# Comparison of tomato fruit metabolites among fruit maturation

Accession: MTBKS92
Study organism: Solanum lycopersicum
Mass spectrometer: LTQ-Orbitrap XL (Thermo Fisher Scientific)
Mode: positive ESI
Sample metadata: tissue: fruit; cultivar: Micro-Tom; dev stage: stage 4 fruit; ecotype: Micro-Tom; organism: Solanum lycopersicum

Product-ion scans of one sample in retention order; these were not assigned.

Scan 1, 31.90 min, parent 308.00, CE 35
197.78 6; 262.07 17; 279.73 85; 280.71 30; 287.68 11;
289.31 74; 289.97 100; 290.96 72

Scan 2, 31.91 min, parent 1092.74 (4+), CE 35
1035.77 3; 1055.46 9; 1056.16 3; 1057.51 6; 1059.26 4;
1059.96 32; 1063.78 23; 1064.47 35; 1088.13 12; 1088.83 21;
1092.55 15; 1375.52 3; 1380.53 14; 1381.35 18; 1412.29 3;
1412.93 4; 1417.96 9; 1418.77 100

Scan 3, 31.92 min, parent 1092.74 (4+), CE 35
1031.96 4; 1036.12 4; 1053.26 5; 1055.39 4; 1056.11 11;
1057.43 9; 1060.14 47; 1063.83 16; 1064.45 74; 1088.70 49;
1089.58 6; 1092.83 45; 1380.41 5; 1381.24 36; 1382.25 5;
1413.31 5; 1418.44 51; 1419.20 100

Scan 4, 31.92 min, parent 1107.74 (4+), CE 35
1064.55 2; 1065.46 2; 1069.72 7; 1071.58 3; 1073.56 5;
1074.25 36; 1077.84 3; 1078.52 66; 1098.68 2; 1102.28 3;
1102.96 19; 1394.16 3; 1399.22 3; 1400.10 35; 1431.79 6;
1432.56 2; 1436.97 7; 1437.87 100

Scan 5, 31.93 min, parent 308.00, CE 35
183.78 12; 185.94 9; 248.80 20; 280.33 7; 289.69 100;
291.15 14; 295.74 12

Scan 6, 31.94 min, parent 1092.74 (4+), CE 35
1035.81 5; 1051.21 4; 1053.09 3; 1055.47 12; 1056.36 5;
1057.33 9; 1059.63 29; 1060.31 28; 1064.28 96; 1087.89 4;
1088.72 54; 1092.69 38; 1380.79 29; 1381.64 22; 1412.72 7;
1413.58 6; 1418.50 100; 1419.34 56

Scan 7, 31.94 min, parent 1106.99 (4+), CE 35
1045.72 5; 1066.97 5; 1069.75 13; 1071.43 6; 1074.17 59;
1077.62 6; 1078.43 98; 1102.25 6; 1102.91 27; 1106.88 8;
1393.96 5; 1394.77 4; 1399.80 43; 1400.69 11; 1431.75 11;
1432.49 4; 1437.34 100; 1438.11 67

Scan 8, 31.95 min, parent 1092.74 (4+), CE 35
1031.70 5; 1052.85 4; 1055.27 14; 1056.03 4; 1057.33 11;
1059.83 57; 1063.64 24; 1064.31 69; 1084.21 6; 1087.81 4;
1088.60 42; 1092.48 19; 1375.61 4; 1380.58 40; 1381.34 23;
1412.74 10; 1418.06 57; 1418.88 100

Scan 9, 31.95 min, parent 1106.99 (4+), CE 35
1065.14 6; 1067.18 3; 1069.91 13; 1071.05 4; 1071.81 3;
1073.83 7; 1074.51 38; 1078.60 100; 1098.46 4; 1102.93 34;
1104.05 3; 1107.20 11; 1399.91 25; 1400.76 20; 1419.69 3;
1432.07 9; 1437.72 95; 1438.54 49

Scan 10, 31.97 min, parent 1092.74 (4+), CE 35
1031.56 3; 1055.40 9; 1056.30 4; 1057.35 5; 1059.25 3;
1059.91 32; 1063.93 35; 1064.57 24; 1065.60 2; 1084.23 3;
1088.57 31; 1092.62 14; 1375.28 4; 1380.49 9; 1381.27 19;
1412.64 4; 1417.91 5; 1418.77 100

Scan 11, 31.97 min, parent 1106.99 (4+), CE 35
1067.25 4; 1069.73 14; 1071.22 8; 1073.36 4; 1074.19 47;
1077.64 5; 1078.43 100; 1079.59 4; 1102.86 36; 1106.67 7;
1394.62 4; 1399.61 28; 1400.51 27; 1419.21 5; 1431.70 9;
1432.51 6; 1437.38 100; 1438.21 58

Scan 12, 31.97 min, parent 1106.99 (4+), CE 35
1050.01 2; 1067.37 2; 1069.71 4; 1070.39 6; 1071.60 5;
1073.91 8; 1074.53 32; 1078.65 72; 1102.78 14; 1103.47 12;
1107.17 8; 1394.46 3; 1399.78 14; 1400.66 26; 1432.17 7;
1433.13 2; 1437.32 8; 1438.10 100
